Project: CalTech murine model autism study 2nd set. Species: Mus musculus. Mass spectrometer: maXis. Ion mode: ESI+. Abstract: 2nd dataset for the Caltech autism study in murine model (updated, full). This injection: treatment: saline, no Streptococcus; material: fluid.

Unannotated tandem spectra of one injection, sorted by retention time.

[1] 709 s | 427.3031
LARGE [> 15 %]: 427.302 | SMALL [≤ 15 %]: 80.947 184.894 209.193 226.954 256.984 302.815 317.280 341.154 359.207 375.807 381.232 403.975 411.353 424.090 425.217 425.279 425.350

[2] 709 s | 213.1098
LARGE [> 15 %]: 213.111 | SMALL [≤ 15 %]: 97.103 102.948 111.924 130.085 132.027

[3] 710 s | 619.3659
LARGE [> 15 %]: 616.576 617.416 619.366 | SMALL [≤ 15 %]: 81.033 130.918 145.091 203.122 224.910 257.161 267.942 284.817 311.183 351.959 413.990 455.981 476.002 539.984 573.351

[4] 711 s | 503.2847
LARGE [> 15 %]: 457.276 503.281 | SMALL [≤ 15 %]: 80.943 150.101 213.037 225.067 252.977 327.107 335.833 404.353 460.696 461.198 462.784 477.402 484.381 499.493 500.513 501.325

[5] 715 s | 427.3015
LARGE [> 15 %]: 427.303 | SMALL [≤ 15 %]: 90.967 140.904 245.219 252.875 280.957 284.821 287.967 311.289 337.846 356.809 381.080 387.193 424.418 424.451 425.207 425.297 425.336

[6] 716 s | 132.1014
LARGE [> 15 %]: 86.095 97.008 109.023 110.010 111.021 112.018 115.963 117.959 120.022 121.965 132.104 | SMALL [≤ 15 %]: 100.012 106.002 111.003 112.103 116.970

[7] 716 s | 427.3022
LARGE [> 15 %]: 427.302 | SMALL [≤ 15 %]: 82.942 205.101 220.000 226.947 264.849 285.819 295.307 343.780 365.189 378.817 382.250 382.822 385.125 424.440 424.477 425.294 425.422

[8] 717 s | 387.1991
LARGE [> 15 %]: 385.177 385.251 387.199 | SMALL [≤ 15 %]: 80.929 82.942 123.116 162.996 176.932 177.149 203.068 216.925 283.149 339.342 340.359 341.197 342.769 358.025 385.286

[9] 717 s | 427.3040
LARGE [> 15 %]: 427.302 | SMALL [≤ 15 %]: 101.070 117.091 165.090 171.034 190.888 242.253 277.908 286.186 333.930 362.808 368.208 389.224 407.292 424.451 425.213 425.267 425.298

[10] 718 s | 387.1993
LARGE [> 15 %]: 385.263 385.302 387.197 | SMALL [≤ 15 %]: 127.113 162.991 219.113 240.001 244.871 246.848 251.913 273.971 337.132 338.343 339.306 342.173 385.012 385.094 385.217

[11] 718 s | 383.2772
LARGE [> 15 %]: 338.351 383.279 | SMALL [≤ 15 %]: 80.949 84.047 93.072 145.095 177.084 185.880 192.905 208.214 216.904 322.095 327.142 340.806 365.349 381.127 381.255 381.293

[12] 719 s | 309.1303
LARGE [> 15 %]: 274.095 309.130 | SMALL [≤ 15 %]: 83.086 136.002 140.902 142.899 167.140 184.883 190.898 190.974 231.100 237.112 243.924 268.275 268.299 306.719 307.162 307.212

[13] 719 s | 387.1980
LARGE [> 15 %]: 341.193 385.254 385.287 387.200 | SMALL [≤ 15 %]: 80.946 174.054 174.987 185.892 221.869 257.251 261.067 269.923 342.764 361.841 362.133 362.822 379.818 385.221

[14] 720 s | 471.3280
LARGE [> 15 %]: 471.328 | SMALL [≤ 15 %]: 80.948 145.949 199.996 211.088 231.068 316.838 343.333 344.228 388.993 399.814 418.807 467.946 468.314 469.166 469.198 469.377 469.455

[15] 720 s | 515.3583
LARGE [> 15 %]: 515.354 | SMALL [≤ 15 %]: 83.051 140.999 223.057 242.847 243.086 265.254 333.112 342.771 347.856 351.155 377.156 427.275 432.001 450.950 471.732 475.296 491.095

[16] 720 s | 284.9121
LARGE [> 15 %]: 116.968 210.880 229.895 248.919 251.913 261.896 265.228 279.905 283.149 | SMALL [≤ 15 %]: 156.176 196.078 212.880 216.914 228.887 242.249 242.283 243.867 261.862

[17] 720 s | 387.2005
LARGE [> 15 %]: 200.081 385.258 387.201 | SMALL [≤ 15 %]: 80.946 144.976 185.894 216.921 242.064 282.954 299.153 329.166 338.337 339.343 340.352 341.188 342.199 361.811 385.374

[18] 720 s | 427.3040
LARGE [> 15 %]: 427.304 | SMALL [≤ 15 %]: 90.976 99.937 101.071 108.088 125.020 173.033 175.052 277.082 277.239 362.999 367.144 380.318 384.747 424.447 425.211 425.279 425.345

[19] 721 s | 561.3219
LARGE [> 15 %]: 310.310 559.383 559.515 561.326 | SMALL [≤ 15 %]: 82.946 282.285 283.281 314.351 331.226 391.351 400.934 444.164 476.884 499.282 515.324 516.332 558.378 559.229

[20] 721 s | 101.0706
LARGE [> 15 %]: 98.006 101.071

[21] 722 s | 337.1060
LARGE [> 15 %]: 337.106 | SMALL [≤ 15 %]: 89.060 97.056 109.101 125.123 127.153 129.060 151.097 155.138 156.143 197.190 261.119 294.154 300.812 322.315 329.978 335.152 335.223

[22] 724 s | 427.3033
LARGE [> 15 %]: 424.453 427.303 | SMALL [≤ 15 %]: 200.857 209.913 215.224 242.244 254.110 256.833 306.878 310.826 341.903 374.079 385.231 409.009 425.150 425.224 425.301 425.456

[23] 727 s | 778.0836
LARGE [> 15 %]: 693.988 778.081 | SMALL [≤ 15 %]: 87.044 177.087 263.006 296.196 297.936 452.652 481.305 525.322 541.963 634.746 641.598 695.990 736.042 737.029 765.958 775.594

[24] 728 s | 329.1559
LARGE [> 15 %]: 329.151 | SMALL [≤ 15 %]: 95.010 159.067 162.050 180.912 181.108 182.887 213.886 255.918 262.894 265.880 281.917 282.273 283.895 285.908 286.768 304.916 327.132

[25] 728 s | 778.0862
LARGE [> 15 %]: 693.991 736.029 | SMALL [≤ 15 %]: 87.045 99.081 203.128 229.069 229.133 242.932 291.218 317.945 337.941 371.110 411.279 429.941 449.955 691.421 694.980 699.238

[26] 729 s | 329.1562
LARGE [> 15 %]: 263.892 329.157 | SMALL [≤ 15 %]: 90.952 90.977 109.099 236.894 241.107 245.887 262.868 264.896 265.251 284.157 284.819 286.917 293.176 308.838 310.304 327.255

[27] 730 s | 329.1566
LARGE [> 15 %]: 263.891 329.157 | SMALL [≤ 15 %]: 118.966 137.134 162.909 164.913 165.111 194.199 204.988 235.898 262.905 271.904 279.229 281.909 283.154 285.923 286.909 327.256

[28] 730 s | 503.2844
LARGE [> 15 %]: 457.275 501.329 503.285 | SMALL [≤ 15 %]: 148.031 205.015 240.085 243.124 265.255 300.808 318.828 320.865 331.170 333.248 377.155 446.248 458.288 476.861 501.017

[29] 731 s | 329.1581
LARGE [> 15 %]: 281.901 329.154 | SMALL [≤ 15 %]: 90.977 116.974 163.896 180.913 186.019 198.188 201.053 235.884 245.876 253.903 262.888 264.093 265.883 286.928 311.248 327.254

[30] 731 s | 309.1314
LARGE [> 15 %]: 80.947 218.861 309.134 | SMALL [≤ 15 %]: 142.952 181.089 221.114 249.141 251.014 252.124 270.272 282.058 287.980 307.188

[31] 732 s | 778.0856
LARGE [> 15 %]: 693.905 693.987 736.048 778.082 | SMALL [≤ 15 %]: 87.042 117.090 233.982 235.163 243.939 287.184 429.956 493.391 541.975 546.408 562.723 581.915 702.928 740.208

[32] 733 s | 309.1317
LARGE [> 15 %]: 175.904 309.128 | SMALL [≤ 15 %]: 91.976 97.102 125.106 138.908 183.143 212.224 269.153 287.026

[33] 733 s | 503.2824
LARGE [> 15 %]: 503.284 | SMALL [≤ 15 %]: 80.949 149.001 161.024 187.002 246.117 291.186 303.233 316.953 339.226 387.248 414.788 418.985 444.345 453.725 457.284 468.833 501.338

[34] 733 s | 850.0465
LARGE [> 15 %]: 675.997 808.002 808.997 850.053 | SMALL [≤ 15 %]: 87.043 173.988 227.088 244.941 292.892 328.975 359.936 542.029 543.964 563.967 677.000 805.495 807.922 848.088

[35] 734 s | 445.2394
LARGE [> 15 %]: 399.240 443.313 443.332 445.240 | SMALL [≤ 15 %]: 107.962 196.981 205.062 207.068 208.893 224.056 225.041 226.957 260.052 267.006 276.120 338.343 359.030 403.209

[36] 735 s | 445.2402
LARGE [> 15 %]: 443.321 445.239 | SMALL [≤ 15 %]: 91.057 107.968 184.856 219.134 284.817 311.189 322.763 341.188 347.314 348.344 359.028 359.057 399.234 401.765 443.156 443.263

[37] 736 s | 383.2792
LARGE [> 15 %]: 338.349 383.275 | SMALL [≤ 15 %]: 115.958 140.004 140.098 202.997 216.933 263.935 264.985 283.150 291.109 304.300 335.281 336.326 339.347 365.224 381.247 381.290

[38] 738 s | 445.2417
LARGE [> 15 %]: 443.313 445.239 | SMALL [≤ 15 %]: 95.046 177.117 180.869 207.004 223.061 232.126 325.805 356.344 359.039 387.210 399.237 400.934 425.309 427.264 433.813 440.529

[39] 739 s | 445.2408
LARGE [> 15 %]: 443.326 445.239 | SMALL [≤ 15 %]: 107.973 141.067 179.103 211.053 303.090 327.222 341.194 351.853 357.830 381.813 387.202 390.885 399.222 400.239 401.728 443.271

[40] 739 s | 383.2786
LARGE [> 15 %]: 383.279 | SMALL [≤ 15 %]: 80.950 111.077 173.124 179.176 184.161 216.067 301.843 321.107 338.336 341.196 342.986 343.186 346.824 348.181 357.902 364.184 377.376

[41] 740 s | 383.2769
LARGE [> 15 %]: 215.134 383.275 | SMALL [≤ 15 %]: 82.945 85.104 109.067 218.149 248.964 249.934 321.314 337.224 338.266 338.342 339.360 341.194 358.702 381.053 381.109 381.228

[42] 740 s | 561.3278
LARGE [> 15 %]: 515.313 559.382 559.521 561.327 | SMALL [≤ 15 %]: 161.092 183.059 226.124 282.289 310.310 373.242 457.279 516.097 516.317 521.979 557.411 558.394 558.648 559.240

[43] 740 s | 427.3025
LARGE [> 15 %]: 427.305 | SMALL [≤ 15 %]: 80.949 83.083 90.976 115.078 115.968 190.909 277.897 335.849 336.803 396.213 402.995 424.466 425.019 425.217 425.284 425.349 425.444

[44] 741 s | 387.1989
LARGE [> 15 %]: 341.200 385.259 387.197 | SMALL [≤ 15 %]: 80.935 82.056 162.898 219.046 237.045 307.168 314.834 322.319 339.342 352.280 377.666 384.880 385.143 385.225 385.339

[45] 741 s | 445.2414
LARGE [> 15 %]: 443.335 445.239 | SMALL [≤ 15 %]: 80.947 168.974 184.888 253.136 308.934 341.187 343.778 378.945 399.229 400.244 413.184 443.246

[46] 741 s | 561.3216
LARGE [> 15 %]: 515.322 559.378 559.518 561.326 | SMALL [≤ 15 %]: 101.068 146.031 149.127 216.987 226.117 282.256 282.285 310.307 337.993 431.345 534.943 557.511 558.286 559.305

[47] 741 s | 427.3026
LARGE [> 15 %]: 427.305 | SMALL [≤ 15 %]: 80.946 107.969 131.056 197.064 200.199 257.977 258.884 301.186 338.800 364.905 382.290 385.196 387.235 402.811 424.442 425.213 425.449

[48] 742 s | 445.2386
LARGE [> 15 %]: 443.334 445.240 | SMALL [≤ 15 %]: 97.102 107.968 117.958 161.071 170.963 205.109 208.892 210.910 231.090 269.148 302.897 398.794 399.237 402.777 442.543 443.293

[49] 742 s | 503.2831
LARGE [> 15 %]: 503.282 | SMALL [≤ 15 %]: 82.946 105.075 247.061 250.834 341.128 341.197 344.885 364.973 372.860 399.235 416.800 457.280 463.471 479.677 488.298 500.491 501.337

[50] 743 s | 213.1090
LARGE [> 15 %]: 130.087 213.109 | SMALL [≤ 15 %]: 133.934 170.190

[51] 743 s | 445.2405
LARGE [> 15 %]: 443.333 445.240 | SMALL [≤ 15 %]: 111.113 164.922 198.953 239.094 304.193 319.038 319.206 341.193 360.038 399.253 400.232 402.974 442.366 443.211 443.263 443.293

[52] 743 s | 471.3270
LARGE [> 15 %]: 468.483 471.330 | SMALL [≤ 15 %]: 80.948 107.964 111.082 121.056 151.018 157.011 226.242 246.278 273.302 285.816 301.010 450.467 468.801 469.194 469.319 469.477

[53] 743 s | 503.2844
LARGE [> 15 %]: 503.283 | SMALL [≤ 15 %]: 82.944 99.068 107.965 139.069 177.131 232.031 239.228 266.252 299.106 341.197 352.742 361.270 444.344 457.280 458.298 500.496 501.340

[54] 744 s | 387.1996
LARGE [> 15 %]: 341.190 385.256 387.197 | SMALL [≤ 15 %]: 80.947 89.060 90.974 136.119 167.053 167.118 169.981 216.926 248.991 253.162 339.317 342.206 343.190 385.118 385.164

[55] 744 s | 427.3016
LARGE [> 15 %]: 427.300 | SMALL [≤ 15 %]: 125.085 142.990 183.093 231.073 242.032 260.125 281.138 351.193 371.171 405.112 408.371 425.216 425.338 425.410

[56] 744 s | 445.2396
LARGE [> 15 %]: 443.339 445.244 | SMALL [≤ 15 %]: 123.041 133.051 266.785 268.812 284.819 307.060 307.962 357.167 365.117 396.741 397.956 399.221 404.144 443.013 443.229 443.286

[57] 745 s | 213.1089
LARGE [> 15 %]: 213.108 | SMALL [≤ 15 %]: 130.078 167.045 195.111 208.849

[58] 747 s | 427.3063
LARGE [> 15 %]: 427.303 | SMALL [≤ 15 %]: 163.146 172.954 226.946 234.951 251.005 252.984 253.072 269.959 281.140 298.860 380.840 409.187 409.235 425.215 425.293 425.359 425.452

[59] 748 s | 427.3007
LARGE [> 15 %]: 427.304 | SMALL [≤ 15 %]: 90.967 133.087 141.020 158.967 168.994 184.004 221.116 253.905 256.267 289.094 379.839 385.236 412.378 424.451 425.220 425.373 425.481

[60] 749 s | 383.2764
LARGE [> 15 %]: 383.278 | SMALL [≤ 15 %]: 145.081 202.069 239.180 338.230 338.345 339.336 359.995 365.230 366.230
